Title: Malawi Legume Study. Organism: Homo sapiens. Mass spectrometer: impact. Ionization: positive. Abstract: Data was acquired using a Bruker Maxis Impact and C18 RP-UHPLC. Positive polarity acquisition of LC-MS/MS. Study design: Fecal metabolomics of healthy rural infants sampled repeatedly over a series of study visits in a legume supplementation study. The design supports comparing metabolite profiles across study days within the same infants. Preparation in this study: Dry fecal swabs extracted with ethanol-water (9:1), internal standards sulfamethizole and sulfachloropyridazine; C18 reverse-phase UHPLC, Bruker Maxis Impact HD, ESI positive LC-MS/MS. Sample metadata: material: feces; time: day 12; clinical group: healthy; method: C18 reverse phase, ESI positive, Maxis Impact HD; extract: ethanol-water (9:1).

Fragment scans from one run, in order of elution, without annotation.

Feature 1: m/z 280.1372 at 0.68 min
136.074(100)|116.072(67)|137.077(16)|119.051(14)|235.148(9)
150.059(8)|182.082(8)|110.074(6)|225.057(5)|114.046(5)
180.998(5)|81.068(5)|85.042(5)|233.135(4)|83.083(4)
119.027(4)|251.040(4)|89.109(4)|147.042(4)|256.938(4)
193.159(4)|260.041(4)|163.111(3)|186.132(3)|251.952(3)
130.047(3)|117.069(3)|138.056(3)

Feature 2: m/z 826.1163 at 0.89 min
622.033(100)|205.097(16)|188.068(14)|623.032(8)|189.071(5)
475.996(5)|540.013(4)|742.862(3)|447.013(3)|206.098(3)
267.942(3)|660.106(3)|634.652(3)|644.009(3)|560.296(3)
247.993(3)|387.859(3)|445.073(3)|478.978(3)|752.127(3)
463.779(2)|532.527(2)|508.939(2)|524.071(2)|735.545(2)
159.092(2)|309.945(2)|393.959(2)

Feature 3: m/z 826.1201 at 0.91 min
622.028(100)|205.100(21)|623.033(18)|188.072(18)|539.999(10)
644.003(8)|203.056(7)|146.063(7)|477.992(6)|287.946(5)
212.913(4)|425.885(4)|378.013(4)|622.230(4)|285.951(4)
393.965(3)|558.008(3)|248.208(3)|476.851(3)|502.466(3)
413.962(3)|525.039(3)|747.006(3)|247.933(3)|488.440(3)
502.309(3)|624.019(3)|680.503(3)

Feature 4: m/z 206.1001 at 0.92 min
188.071(100)|146.060(28)|189.074(15)|144.081(10)|118.064(7)
159.092(6)|132.081(5)|143.073(3)|147.062(2)|130.065(2)
170.061(2)

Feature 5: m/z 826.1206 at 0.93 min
622.031(100)|205.099(33)|623.031(27)|188.071(26)|540.007(8)
206.100(8)|146.058(5)|558.016(4)|329.958(4)|621.952(3)
203.053(3)|624.038(3)|189.069(3)|356.007(2)|393.975(2)
411.982(2)|622.234(2)|396.934(2)|625.111(2)|205.067(2)
288.947(2)|557.155(2)|761.713(2)|201.097(2)|448.350(2)
645.014(2)|665.193(2)

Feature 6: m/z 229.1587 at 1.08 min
116.069(100)|229.155(81)|86.095(26)|181.950(8)|113.968(5)
179.024(3)|184.044(3)|160.001(3)|117.998(3)|189.080(3)
219.016(3)|103.072(3)|87.099(3)|177.003(3)|117.071(3)
142.971(2)|176.025(2)|192.073(2)|209.081(2)|210.998(2)

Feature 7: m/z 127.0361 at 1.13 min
127.039(100)|84.960(71)|99.043(7)|120.980(6)|85.960(5)
84.040(5)

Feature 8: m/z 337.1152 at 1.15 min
130.064(100)|335.171(48)|280.972(35)|231.109(31)|287.758(31)
203.002(30)|257.023(30)|221.118(29)|331.218(27)|227.032(26)
309.904(26)|188.065(25)|288.936(25)|177.021(24)|234.023(24)
301.037(24)|332.217(22)|307.954(21)|205.081(20)|228.135(20)
279.217(20)|320.960(20)|131.063(19)|197.030(18)

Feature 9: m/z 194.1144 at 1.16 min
135.041(100)|167.027(27)|171.060(27)|103.036(25)|135.011(25)
107.049(23)|97.990(15)|133.067(15)

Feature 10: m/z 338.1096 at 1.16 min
338.110(100)|130.065(51)|141.946(30)|130.084(27)|128.888(22)
320.851(22)|238.907(19)|331.222(18)|121.038(17)|277.206(17)
312.926(16)|144.077(15)|300.054(15)|276.994(14)|332.224(13)
209.014(12)|247.010(12)|243.016(11)|288.162(11)|181.118(11)
327.673(11)

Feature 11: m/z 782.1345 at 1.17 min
144.079(100)|161.109(65)|622.035(39)|161.086(13)|502.294(13)
514.287(11)|145.084(11)|157.078(10)|635.752(10)|453.988(9)
484.833(9)|398.930(9)|545.272(8)|709.016(8)|623.040(8)
295.982(7)|333.768(7)|599.000(7)|673.960(7)|590.872(7)
610.020(7)|721.706(7)|146.087(7)|337.958(7)|381.652(7)
570.163(7)|630.968(7)|634.853(7)

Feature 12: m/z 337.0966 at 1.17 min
130.065(100)|304.928(56)|311.124(51)|321.326(45)|151.900(40)
153.012(40)|307.207(34)|320.197(34)|170.024(32)|319.073(30)
174.900(26)|219.029(25)|263.043(25)|321.123(25)|335.174(25)
332.932(24)|201.004(21)|333.912(21)|176.073(20)|319.193(20)

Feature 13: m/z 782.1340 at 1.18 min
161.106(100)|144.080(77)|622.030(35)|162.113(20)|689.573(14)
569.484(12)|140.064(12)|251.123(11)|361.824(11)|690.902(11)
507.384(10)|633.465(10)|515.520(10)|674.019(10)|502.269(9)
442.911(9)|611.813(9)|539.993(8)|549.465(8)|656.276(8)
437.845(8)|470.926(8)|644.008(8)|656.538(8)|446.519(8)
594.520(8)|594.942(8)|619.177(8)

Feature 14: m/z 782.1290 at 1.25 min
144.081(100)|161.109(34)|622.030(27)|145.086(11)|144.042(7)
162.116(6)|422.987(5)|548.984(5)|567.094(4)|501.478(4)
603.278(4)|394.783(3)|589.383(3)|657.473(3)|693.198(3)
426.825(3)|466.924(3)|588.581(3)|309.961(3)|644.017(3)
670.822(3)|560.898(3)|472.046(3)|560.952(3)|659.989(3)
741.274(3)|628.814(3)|665.827(3)

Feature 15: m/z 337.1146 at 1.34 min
335.416(100)|297.980(92)|100.112(85)|328.998(82)|277.116(79)
175.006(77)|255.055(74)|308.999(74)|263.081(72)|122.098(69)
123.081(69)|209.016(64)|129.967(62)|253.937(59)|236.104(56)
184.027(54)|313.320(54)|172.940(51)|308.966(51)|319.005(51)
321.202(51)|332.163(51)|98.976(49)|118.077(49)|291.009(49)
299.080(49)|274.876(46)|309.035(44)

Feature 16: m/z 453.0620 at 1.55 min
453.063(100)|282.034(35)|210.039(26)|256.049(26)|208.058(22)
255.042(17)|162.051(15)|192.035(15)|228.052(14)|273.016(14)
246.019(13)|392.145(13)|219.985(12)|359.044(11)|158.943(11)
337.107(11)|424.978(11)|305.026(11)|383.970(10)|120.082(10)
230.043(9)|309.950(9)|362.081(9)|448.987(9)|202.014(9)
141.072(9)|173.016(9)|368.041(9)

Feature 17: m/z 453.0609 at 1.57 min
282.034(100)|453.058(70)|238.038(18)|183.990(14)|210.050(14)
256.045(13)|162.049(12)|236.024(12)|264.024(11)|255.014(10)
406.897(10)|426.085(10)|436.180(10)|272.984(9)|230.045(9)
409.849(9)|273.203(9)|281.949(9)|339.203(9)|190.053(8)
392.024(8)|202.015(8)|348.039(8)|393.990(8)|222.007(8)
191.031(7)|208.026(7)|218.015(7)

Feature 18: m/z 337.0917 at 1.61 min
282.032(100)|200.980(36)|140.071(35)|165.009(35)|307.944(35)
192.031(33)|334.894(33)|323.994(32)|280.987(31)|286.924(31)
136.077(29)|332.925(29)|291.817(27)|319.759(27)|81.030(26)
98.980(26)|173.095(26)|200.001(25)|202.006(25)|201.050(22)
286.191(22)|294.924(22)|303.191(22)|313.049(22)|99.985(21)
228.056(21)|201.006(20)|311.091(20)

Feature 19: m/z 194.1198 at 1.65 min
194.119(100)|135.043(36)|101.059(9)|180.002(7)|180.987(7)
107.028(7)|171.955(7)|159.008(6)|178.985(6)|84.960(6)
97.064(5)|186.091(5)|170.982(4)|169.991(4)|173.970(4)

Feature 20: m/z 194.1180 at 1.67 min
194.119(100)|135.044(44)|182.100(13)|145.055(11)|170.977(7)
125.959(7)|169.976(7)|107.963(6)|131.927(6)|161.010(6)
188.965(5)|189.009(5)

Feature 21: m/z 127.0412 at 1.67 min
84.960(100)|127.039(94)|102.971(17)|108.040(8)|102.951(7)

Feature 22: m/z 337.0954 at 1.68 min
130.065(100)|324.021(47)|284.192(44)|247.025(37)|176.065(36)
228.952(36)|192.006(34)|331.219(34)|335.225(34)|209.945(33)
240.131(33)|335.175(33)|149.013(32)|194.832(30)|276.922(30)
285.128(30)|287.165(30)|235.056(26)|326.135(26)|333.039(26)
292.902(23)|315.010(23)

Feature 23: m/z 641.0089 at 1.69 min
385.946(100)|511.375(100)|537.552(100)|364.749(97)|314.137(94)
351.987(90)|497.141(90)|539.980(90)|572.164(90)|168.001(84)
311.000(84)|513.382(84)|455.915(81)|485.199(81)|562.757(81)
342.060(77)|622.970(77)|639.322(77)|411.971(74)|602.030(74)
236.114(71)|246.916(71)|366.955(71)|416.971(71)|386.043(68)
482.037(68)|605.997(68)|612.154(68)

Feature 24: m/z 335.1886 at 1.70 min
333.230(100)|185.096(94)|331.214(94)|132.091(92)|255.197(83)
262.879(75)|163.006(72)|137.057(69)|281.156(69)|223.892(64)
245.989(64)|117.069(61)|130.067(61)|195.113(61)|204.085(61)
328.850(61)|194.017(58)|237.027(56)|277.141(56)|155.080(53)
158.926(53)|208.125(53)|333.001(53)|159.117(50)|235.152(47)
315.129(47)

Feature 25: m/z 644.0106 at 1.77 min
644.010(100)|591.569(9)|291.941(8)|529.484(8)|548.266(7)
345.341(6)|406.881(6)|483.733(6)|523.481(6)|282.035(6)
482.890(6)|98.058(5)|186.994(5)|83.024(5)|506.546(5)
399.466(5)|557.504(5)|476.062(5)|531.956(5)|616.980(5)
293.862(5)|371.948(5)|459.532(5)|526.108(5)|566.359(5)
571.681(5)|248.935(4)|279.946(4)

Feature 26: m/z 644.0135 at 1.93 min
644.008(100)|641.004(11)|557.060(9)|427.397(9)|435.331(7)
207.954(6)|356.353(6)|578.831(6)|447.677(6)|569.792(6)
337.030(6)|214.931(6)|503.352(6)|562.190(6)|614.418(6)
288.939(5)|537.833(5)|566.437(5)|592.279(5)|192.844(5)
365.131(5)|99.043(5)|136.921(5)|622.027(5)|217.121(5)
572.063(5)|599.006(5)|569.026(4)

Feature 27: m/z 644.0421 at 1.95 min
307.115(100)|640.999(90)|528.256(88)|452.350(81)|524.314(79)
468.949(69)|523.846(69)|620.623(69)|300.861(67)|573.417(67)
301.259(62)|327.186(60)|388.112(57)|329.154(55)|498.400(55)
541.992(55)|550.816(55)|602.029(55)|602.980(55)|331.206(52)
526.234(52)|580.834(52)|584.735(52)|138.055(50)|204.091(50)
226.010(50)|343.059(50)|384.088(50)

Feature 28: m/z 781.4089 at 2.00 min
781.411(100)|355.199(22)|187.108(18)|578.321(14)|199.108(13)
169.097(12)|171.112(12)|603.084(11)|355.148(10)|367.192(10)
650.104(9)|141.102(9)|299.089(9)|270.012(7)|188.113(7)
169.134(6)|440.979(6)|544.923(6)|639.781(6)|687.313(6)
704.136(6)|596.342(6)|154.049(6)|623.920(6)|643.939(5)
170.095(5)|572.640(5)|595.592(5)

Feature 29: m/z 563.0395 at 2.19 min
293.015(100)|294.018(20)|311.026(19)|295.011(15)|266.034(10)
271.038(10)|350.660(8)|403.011(8)|400.210(7)|467.493(7)
336.010(7)|291.078(6)|561.315(6)|442.172(6)|560.715(6)
360.944(6)|443.509(6)|315.143(6)|386.986(6)|428.697(6)
295.123(5)|421.514(5)|459.913(5)|209.075(5)|197.074(5)
204.082(5)|295.079(5)|334.045(5)

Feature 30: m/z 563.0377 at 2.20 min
293.014(100)|294.017(15)|156.013(12)|311.030(6)|295.021(5)
271.028(4)|364.014(4)|353.049(4)|373.178(4)|316.090(3)
459.036(3)|406.434(3)|441.899(3)|295.110(3)|334.029(3)
387.043(3)|559.059(3)|175.123(3)|500.461(3)|162.057(3)
323.050(3)|495.834(3)|429.948(3)|451.963(3)|561.280(3)
412.990(3)|271.826(2)|342.053(2)

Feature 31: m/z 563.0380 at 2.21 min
293.014(100)|294.021(15)|295.004(13)|311.024(8)|363.007(7)
156.011(7)|271.029(5)|344.998(4)|511.248(3)|312.123(3)
292.932(3)|287.263(3)|500.460(3)|204.096(3)|175.007(3)
86.096(3)|296.994(3)|364.009(3)|290.086(3)|188.111(3)
343.067(3)|466.840(3)|127.038(2)|189.017(2)|288.018(2)
293.095(2)|294.140(2)|195.973(2)

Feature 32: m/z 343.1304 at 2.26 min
163.076(100)|116.072(97)|231.182(59)|120.081(53)|86.088(50)
195.025(47)|337.186(47)|341.204(47)|284.269(46)|189.052(44)
315.210(44)|173.019(43)|187.098(43)|210.058(41)|279.174(41)
105.037(40)|322.901(40)|249.132(38)|320.058(38)|183.037(35)
273.104(35)|341.092(35)|282.899(34)|313.066(34)|336.967(34)
215.103(32)|219.058(32)|241.022(32)

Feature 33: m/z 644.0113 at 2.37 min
644.011(100)|641.006(33)|385.051(14)|449.072(12)|314.912(12)
109.062(11)|223.023(11)|436.424(11)|551.556(11)|564.726(11)
578.283(11)|609.264(11)|406.444(11)|563.061(11)|354.003(10)
520.882(10)|436.184(10)|283.907(10)|475.187(10)|337.138(9)
523.578(9)|556.540(9)|379.005(8)|483.212(8)|581.320(8)
590.783(8)|386.038(8)|394.072(8)

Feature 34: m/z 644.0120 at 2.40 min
644.010(100)|314.170(13)|274.042(12)|188.838(12)|587.258(12)
452.893(11)|561.715(11)|188.071(11)|262.951(11)|481.011(11)
443.131(11)|252.036(10)|427.188(10)|205.083(10)|227.046(10)
505.076(10)|556.506(9)|246.137(9)|375.163(9)|384.006(9)
361.036(8)|382.114(8)|550.046(8)|332.994(8)|366.102(8)
387.088(8)|473.252(8)|511.494(8)

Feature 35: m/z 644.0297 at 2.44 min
224.073(100)|255.930(93)|389.147(86)|308.079(84)|563.169(84)
309.101(81)|559.424(81)|478.903(79)|308.920(77)|162.948(74)
345.011(74)|407.488(74)|309.962(72)|192.032(65)|198.958(65)
370.919(65)|485.216(65)|199.041(60)|140.067(58)|181.091(58)
216.122(58)|531.235(58)|641.986(58)|229.040(56)|337.092(56)
514.948(56)|520.929(56)|554.605(56)

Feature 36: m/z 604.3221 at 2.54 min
604.329(100)|206.119(49)|520.278(28)|550.293(17)|586.316(16)
180.102(15)|521.280(9)|384.223(9)|438.261(9)|220.134(8)
341.122(8)|186.130(8)|234.131(8)|281.169(8)|150.089(7)
276.224(7)|297.000(7)|340.944(7)|481.970(7)|599.107(7)
236.913(7)|464.115(7)|178.087(6)|262.164(6)|370.316(6)
469.186(6)|532.285(6)|594.987(6)

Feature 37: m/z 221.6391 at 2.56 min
107.049(100)|206.118(66)|108.051(16)|121.065(12)|207.122(10)
189.078(9)|149.059(6)|183.823(6)|153.093(6)|208.140(6)
125.017(5)|146.060(5)|178.126(5)|171.066(5)|220.138(5)
199.065(4)|100.073(4)|121.095(4)|161.012(4)|107.028(3)
178.077(3)|200.970(3)|158.080(3)|198.908(3)|219.085(3)
105.045(3)|165.024(3)|190.872(3)

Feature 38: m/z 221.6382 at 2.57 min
107.049(100)|206.117(35)|121.064(9)|108.054(8)|207.120(6)
171.148(6)|100.075(5)|189.003(4)|124.078(3)|189.079(3)
203.990(3)|149.061(3)|176.974(3)|205.118(3)|147.047(3)
199.065(2)|109.052(2)|112.111(2)|200.000(2)|203.064(2)
188.173(2)

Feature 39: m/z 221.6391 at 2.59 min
107.049(100)|206.117(30)|121.067(10)|108.049(9)|207.122(9)
199.066(6)|74.908(5)|162.094(5)|176.983(4)|199.236(4)
112.113(4)|198.955(4)|174.094(4)|155.103(3)|179.089(3)
149.061(3)|153.167(3)|205.130(3)|179.113(3)|216.958(3)
206.992(3)|192.914(2)

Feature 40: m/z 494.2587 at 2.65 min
494.262(100)|241.098(8)|215.145(6)|183.047(5)|301.115(5)
302.083(5)|239.984(5)|284.091(5)|327.162(5)|221.071(5)
144.056(5)|223.108(4)|248.984(4)|435.914(4)|205.126(4)
358.060(4)|385.039(4)|181.020(4)|216.119(4)|283.107(4)
224.029(4)|255.119(4)|368.168(4)|381.205(4)|448.012(4)
475.196(4)|483.135(4)|230.984(4)

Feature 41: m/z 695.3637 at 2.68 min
695.368(100)|222.111(29)|293.186(16)|383.204(11)|513.310(11)
314.990(10)|424.505(10)|306.000(9)|544.445(9)|197.067(9)
427.187(9)|545.614(9)|633.575(9)|535.444(9)|671.469(9)
223.120(8)|288.988(8)|441.015(8)|307.007(8)|541.520(8)
303.120(7)|384.116(7)|403.013(7)|693.093(7)|339.230(7)
540.709(7)|630.864(7)|687.577(7)

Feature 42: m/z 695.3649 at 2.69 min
695.361(100)|222.112(62)|531.315(13)|123.049(10)|327.967(9)
541.049(9)|609.184(9)|480.497(8)|622.045(8)|339.006(7)
454.978(7)|468.529(7)|611.806(7)|654.113(7)|241.076(7)
293.185(7)|321.393(7)|533.481(7)|224.120(7)|647.671(7)
503.660(7)|693.338(7)|286.166(6)|569.594(6)|584.830(6)
607.138(6)|399.099(6)|120.080(6)

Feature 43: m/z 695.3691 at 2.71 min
695.370(100)|222.114(39)|531.312(10)|293.196(9)|222.075(7)
295.061(7)|556.150(7)|444.710(6)|75.040(6)|372.098(6)
543.186(6)|128.053(6)|234.984(5)|294.191(5)|187.107(5)
360.891(5)|289.138(5)|146.957(5)|356.999(5)|478.991(5)
172.145(5)|394.997(5)|427.138(5)|462.124(5)|474.371(5)
165.055(4)|272.156(4)|453.106(4)

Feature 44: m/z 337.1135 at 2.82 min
261.196(100)|166.065(95)|317.097(93)|166.094(88)|330.935(85)
189.110(83)|255.118(83)|287.032(83)|295.120(80)|305.860(78)
185.133(71)|109.072(68)|123.095(68)|139.039(68)|284.009(68)
331.732(66)|90.055(63)|307.150(63)|146.061(59)|160.035(56)
270.189(56)|331.212(56)|162.008(54)|147.046(51)|223.096(51)
312.914(51)|329.132(51)|204.013(49)

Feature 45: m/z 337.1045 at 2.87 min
337.105(100)|126.092(11)|182.082(11)|260.097(9)|233.051(8)
279.103(8)|237.299(8)|131.065(7)|199.080(7)|232.833(7)
335.187(7)|257.066(6)|261.157(6)|113.098(6)|190.931(6)
274.121(6)|292.900(6)|300.991(6)|181.014(6)|199.125(6)
257.133(6)|330.170(5)|175.009(5)|179.039(5)|209.973(5)
284.169(5)|164.067(5)|225.041(5)

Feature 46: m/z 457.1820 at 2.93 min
332.100(100)|166.089(16)|333.098(15)|164.069(12)|287.058(11)
302.180(10)|314.089(9)|428.224(9)|305.164(9)|424.053(9)
85.021(9)|255.058(9)|389.150(9)|229.115(8)|388.005(8)
180.095(8)|161.047(8)|299.190(8)|311.996(8)|406.022(8)
446.665(8)|228.051(7)|413.928(7)|161.016(7)|402.435(7)
277.140(7)|302.107(7)|363.106(7)

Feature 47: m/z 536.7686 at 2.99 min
527.764(100)|528.269(80)|528.770(28)|528.197(9)|527.703(7)
176.158(6)|98.029(5)|414.331(5)|217.149(5)|295.107(4)
369.030(4)|384.042(4)|522.123(4)|220.046(4)|333.096(4)
373.975(4)|528.838(4)|529.264(4)|283.103(4)|312.045(4)
343.008(4)|91.040(4)|115.038(4)|254.964(4)|314.174(4)
382.843(4)|486.081(4)|488.903(4)

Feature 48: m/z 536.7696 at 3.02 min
527.764(100)|528.263(35)|528.760(14)|529.271(13)|227.089(8)
123.044(5)|458.155(5)|529.003(5)|512.077(5)|528.365(5)
466.716(5)|454.078(4)|163.060(4)|207.074(4)|527.061(4)
114.093(4)|522.368(4)|528.815(4)|133.045(4)|145.101(4)
356.089(4)|450.238(4)|125.080(4)|395.379(4)|526.676(4)
363.975(4)|527.666(4)|112.076(4)

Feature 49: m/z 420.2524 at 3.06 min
180.102(100)|303.168(67)|294.158(37)|418.229(29)|304.174(20)
181.106(18)|213.092(15)|239.106(14)|394.140(13)|147.052(12)
247.932(11)|124.066(11)|130.062(10)|180.055(10)|200.136(10)
364.002(10)|86.097(10)|183.102(9)|387.767(9)|227.096(9)
359.202(9)|135.085(8)|320.138(8)|381.216(8)|384.930(8)
318.993(8)|394.092(8)|264.857(8)

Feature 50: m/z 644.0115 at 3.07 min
644.014(100)|355.095(14)|478.937(12)|627.303(12)|116.071(11)
642.148(10)|521.649(9)|333.029(9)|571.633(9)|641.023(9)
503.073(8)|641.531(8)|422.133(8)|631.266(7)|511.132(7)
514.736(7)|542.985(7)|564.974(7)|520.198(7)|527.935(7)
613.586(7)|436.090(7)|456.999(7)|489.294(7)|601.620(7)
308.940(6)|325.340(6)|352.224(6)

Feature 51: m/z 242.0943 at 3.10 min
242.094(100)|137.060(30)|197.011(16)|192.063(14)|211.072(13)
206.080(13)|174.045(12)|238.021(11)|179.002(10)|160.981(10)
110.067(10)|214.071(10)|193.111(9)|215.021(9)|192.139(9)
220.005(9)|150.901(6)|182.091(6)|199.095(6)|229.085(6)
136.079(6)|201.013(6)|210.021(6)|239.022(6)|138.065(6)
148.038(6)|195.046(6)|237.028(6)
